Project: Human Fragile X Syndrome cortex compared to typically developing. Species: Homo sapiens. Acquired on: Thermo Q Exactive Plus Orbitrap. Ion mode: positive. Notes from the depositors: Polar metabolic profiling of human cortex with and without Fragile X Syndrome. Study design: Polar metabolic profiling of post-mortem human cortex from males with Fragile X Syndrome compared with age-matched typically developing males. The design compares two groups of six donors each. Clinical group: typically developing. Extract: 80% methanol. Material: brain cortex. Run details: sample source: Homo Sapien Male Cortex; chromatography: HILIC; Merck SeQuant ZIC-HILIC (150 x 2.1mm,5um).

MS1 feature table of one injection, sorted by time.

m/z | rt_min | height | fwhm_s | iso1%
253.129 | 5.03 | 6.3e4 | 10 | -
114.055 | 5.06 | 4.5e5 | 20 | -
180.032 | 5.06 | 3.2e5 | 20 | -
208.064 | 5.06 | 2.3e5 | 26 | -
300.277 | 5.06 | 9.5e4 | 39 | -
119.086 | 5.08 | 5.1e5 | 17 | -
136.993 | 5.08 | 2.8e5 | 13 | -
126.066 | 5.08 | 2.1e5 | 16 | -
286.958 | 5.08 | 9.3e4 | 27 | -
205.119 | 5.11 | 4.6e5 | 48 | -
279.093 | 5.11 | 4.4e5 | 7 | -
129.102 | 5.11 | 3.4e5 | 23 | -
120.019 | 5.11 | 2.2e5 | 23 | -
178.086 | 5.11 | 2.0e5 | 23 | -
188.176 | 5.11 | 1.2e5 | 61 | -
128.107 | 5.11 | 1.1e5 | 16 | -
224.114 | 5.11 | 1.1e5 | 10 | -
83.086 | 5.11 | 8.4e4 | 13 | -
107.071 | 5.11 | 8.3e4 | 11 | -
89.071 | 5.11 | 8.0e4 | 41 | -
138.054 | 5.13 | 1.9e5 | 13 | -
127.123 | 5.13 | 1.2e5 | 30 | -
203.103 | 5.13 | 1.1e5 | 27 | -
156.042 | 5.13 | 1.1e5 | 13 | -
245.016 | 5.13 | 8.7e4 | 13 | -
211.200 | 5.13 | 8.3e4 | 16 | -
92.037 | 5.15 | 5.3e5 | 216 | -
127.016 | 5.15 | 4.4e5 | 54 | -
136.994 | 5.15 | 4.1e5 | 11 | -
311.146 | 5.15 | 2.1e5 | 17 | -
157.134 | 5.15 | 2.1e5 | 81 | -
101.041 | 5.15 | 1.6e5 | 10 | -
116.107 | 5.15 | 1.6e5 | 21 | -
111.056 | 5.15 | 9.4e4 | 47 | -
312.128 | 5.15 | 8.3e4 | 10 | -
240.109 | 5.18 | 2.3e5 | 17 | -
281.113 | 5.18 | 1.3e5 | 27 | -
286.128 | 5.18 | 9.6e4 | 11 | -
100.022 | 5.18 | 8.9e4 | 10 | -
181.010 | 5.20 | 2.9e5 | 26 | -
177.000 | 5.20 | 2.7e5 | 31 | -
210.114 | 5.20 | 2.3e5 | 13 | -
120.102 | 5.20 | 2.0e5 | 20 | -
72.045 | 5.20 | 1.3e5 | 49 | -
200.054 | 5.20 | 1.2e5 | 23 | -
160.025 | 5.22 | 4.5e5 | 21 | -
193.088 | 5.22 | 2.2e5 | 14 | -
208.099 | 5.22 | 2.0e5 | 18 | -
372.186 | 5.22 | 1.5e5 | 23 | -
296.063 | 5.22 | 1.5e5 | 26 | -
269.137 | 5.22 | 1.3e5 | 27 | -
163.087 | 5.22 | 1.0e5 | 23 | -
169.097 | 5.25 | 4.3e5 | 24 | -
94.040 | 5.25 | 4.1e5 | 17 | -
152.071 | 5.25 | 4.0e5 | 26 | -
102.092 | 5.27 | 4.1e5 | 30 | -
136.076 | 5.27 | 3.3e5 | 18 | -
246.087 | 5.27 | 8.2e4 | 16 | -
193.133 | 5.27 | 6.8e4 | 11 | -
176.005 | 5.30 | 2.5e5 | 30 | -
137.018 | 5.30 | 1.9e5 | 20 | -
120.045 | 5.30 | 1.4e5 | 23 | -
311.040 | 5.30 | 1.3e5 | 17 | -
134.060 | 5.30 | 1.1e5 | 23 | -
164.037 | 5.30 | 1.1e5 | 13 | -
166.072 | 5.30 | 1.1e5 | 8 | -
132.097 | 5.32 | 4.8e5 | 10 | -
132.106 | 5.32 | 4.3e5 | 20 | -
136.995 | 5.32 | 2.7e5 | 8 | -
137.066 | 5.32 | 2.5e5 | 17 | -
332.146 | 5.32 | 2.1e5 | 14 | -
132.109 | 5.32 | 2.0e5 | 8 | -
275.106 | 5.32 | 1.3e5 | 13 | -
132.117 | 5.32 | 9.2e4 | 8 | -
229.095 | 5.32 | 8.5e4 | 20 | -
94.066 | 5.34 | 4.8e5 | 18 | -
146.060 | 5.34 | 2.3e5 | 20 | -
246.108 | 5.34 | 2.0e5 | 30 | -
370.233 | 5.34 | 1.8e5 | 24 | -
159.035 | 5.34 | 1.3e5 | 7 | -
85.029 | 5.37 | 6.0e5 | 16 | -
133.099 | 5.37 | 2.7e5 | 24 | -
137.031 | 5.37 | 1.4e5 | 10 | -
345.130 | 5.37 | 1.2e5 | 14 | -
219.170 | 5.37 | 1.2e5 | 14 | -
514.311 | 5.37 | 9.0e4 | 8 | -
279.093 | 5.39 | 4.3e5 | 6 | -
87.094 | 5.39 | 1.8e5 | 14 | -
213.159 | 5.39 | 1.0e5 | 44 | -
174.055 | 5.39 | 9.9e4 | 17 | -
132.097 | 5.41 | 5.1e5 | 18 | -
127.062 | 5.41 | 1.1e5 | 16 | -
132.111 | 5.41 | 1.1e5 | 13 | -
176.066 | 5.41 | 9.9e4 | 13 | -
182.092 | 5.41 | 8.5e4 | 8 | -
134.106 | 5.44 | 3.0e5 | 21 | -
502.410 | 5.44 | 2.1e5 | 27 | -
132.086 | 5.44 | 1.6e5 | 17 | -
143.118 | 5.44 | 1.3e5 | 8 | -
86.088 | 5.44 | 1.2e5 | 13 | -
151.144 | 5.44 | 1.2e5 | 11 | -
150.027 | 5.44 | 7.6e4 | 13 | -
132.151 | 5.44 | 7.6e4 | 11 | -
316.284 | 5.44 | 5.8e4 | 10 | -
133.079 | 5.46 | 1.1e5 | 30 | -
250.080 | 5.46 | 7.1e4 | 10 | -
124.087 | 5.48 | 1.8e5 | 50 | -
221.092 | 5.48 | 1.3e5 | 27 | -
204.145 | 5.48 | 1.2e5 | 14 | -
121.072 | 5.48 | 7.1e4 | 7 | -
259.103 | 5.51 | 3.5e5 | 26 | -
377.117 | 5.51 | 3.1e5 | 16 | -
143.154 | 5.51 | 9.9e4 | 17 | -
91.320 | 5.51 | 7.0e4 | 9 | -
227.114 | 5.53 | 6.1e5 | 41 | 17
242.083 | 5.53 | 4.1e5 | 26 | -
118.071 | 5.56 | 4.6e5 | 11 | -
427.108 | 5.56 | 4.2e5 | 16 | -
205.120 | 5.56 | 3.3e5 | 17 | -
156.158 | 5.56 | 1.7e5 | 20 | -
183.074 | 5.56 | 9.6e4 | 11 | -
106.087 | 5.58 | 1.5e5 | 21 | -
281.085 | 5.58 | 1.2e5 | 11 | -
145.049 | 5.60 | 3.6e5 | 16 | -
416.373 | 5.60 | 3.4e5 | 14 | -
84.081 | 5.63 | 5.3e5 | 24 | -
321.202 | 5.63 | 4.9e5 | 20 | -
204.107 | 5.63 | 2.2e5 | 18 | -
459.169 | 5.63 | 2.0e5 | 16 | -
309.042 | 5.63 | 1.0e5 | 29 | -
509.160 | 5.65 | 5.3e5 | 16 | 29
200.049 | 5.65 | 1.3e5 | 9 | -
216.098 | 5.65 | 1.2e5 | 14 | -
373.321 | 5.65 | 9.2e4 | 24 | -
292.073 | 5.67 | 2.5e5 | 26 | -
248.096 | 5.67 | 1.7e5 | 29 | -
91.320 | 5.70 | 3.3e5 | 10 | -
210.087 | 5.70 | 2.3e5 | 24 | -
303.191 | 5.72 | 2.7e5 | 14 | -
112.051 | 5.72 | 1.4e5 | 14 | -
559.150 | 5.75 | 6.5e5 | 19 | 28
239.106 | 5.75 | 3.7e5 | 16 | -
121.094 | 5.75 | 2.0e5 | 23 | -
147.076 | 5.75 | 1.9e5 | 13 | -
575.124 | 5.75 | 1.4e5 | 14 | -
319.140 | 5.75 | 1.1e5 | 20 | -
156.042 | 5.77 | 4.9e5 | 11 | -
140.068 | 5.77 | 4.4e5 | 24 | -
167.154 | 5.77 | 2.2e5 | 27 | -
220.095 | 5.77 | 1.4e5 | 21 | -
91.320 | 5.79 | 5.1e5 | 7 | -
273.121 | 5.79 | 3.4e5 | 19 | -
140.126 | 5.79 | 2.1e5 | 89 | -
141.066 | 5.79 | 2.0e5 | 21 | -
254.111 | 5.79 | 1.6e5 | 14 | -
184.064 | 5.79 | 1.4e5 | 23 | -
274.093 | 5.79 | 1.4e5 | 39 | -
151.057 | 5.84 | 2.6e5 | 17 | -
186.149 | 5.84 | 1.5e5 | 24 | -
232.129 | 5.84 | 1.3e5 | 40 | -
847.883 | 5.86 | 1.6e5 | 20 | -
102.128 | 5.86 | 1.6e5 | 13 | -
169.097 | 5.86 | 1.4e5 | 52 | -
91.432 | 5.86 | 1.2e5 | 17 | -
219.080 | 5.86 | 9.2e4 | 11 | -
118.076 | 5.89 | 6.5e5 | 19 | -
118.129 | 5.89 | 5.8e5 | 16 | -
473.178 | 5.89 | 5.7e5 | 13 | -
126.066 | 5.89 | 2.2e5 | 22 | -
288.191 | 5.89 | 2.2e5 | 27 | -
85.011 | 5.89 | 1.8e5 | 7 | -
87.027 | 5.91 | 5.5e5 | 19 | -
205.093 | 5.91 | 1.8e5 | 7 | -
427.254 | 5.91 | 1.5e5 | 13 | -
105.037 | 5.91 | 1.3e5 | 17 | -
895.923 | 5.91 | 1.3e5 | 14 | -
171.100 | 5.91 | 1.2e5 | 69 | -
120.093 | 5.94 | 4.7e5 | 6 | -
151.058 | 5.94 | 3.1e5 | 10 | -
189.067 | 5.94 | 1.4e5 | 14 | -
101.060 | 5.94 | 1.3e5 | 123 | -
170.060 | 5.96 | 3.1e5 | 17 | -
150.052 | 5.96 | 2.9e5 | 10 | -
258.108 | 5.96 | 2.3e5 | 29 | -
821.920 | 5.96 | 2.3e5 | 22 | -
243.053 | 5.96 | 2.2e5 | 14 | -
127.073 | 5.96 | 1.3e5 | 9 | -
231.097 | 5.96 | 1.0e5 | 11 | -
211.200 | 5.96 | 7.0e4 | 35 | -
112.022 | 5.98 | 4.1e5 | 10 | -
251.069 | 5.98 | 2.9e5 | 26 | -
177.135 | 5.98 | 1.6e5 | 37 | -
172.170 | 5.98 | 9.6e4 | 39 | -
128.107 | 5.98 | 8.7e4 | 46 | -
111.044 | 5.98 | 8.6e4 | 55 | -
176.139 | 5.98 | 7.5e4 | 9 | -
132.081 | 6.01 | 4.6e5 | 17 | -
227.079 | 6.01 | 2.8e5 | 19 | -
270.074 | 6.01 | 1.3e5 | 14 | -
160.076 | 6.01 | 7.4e4 | 12 | -
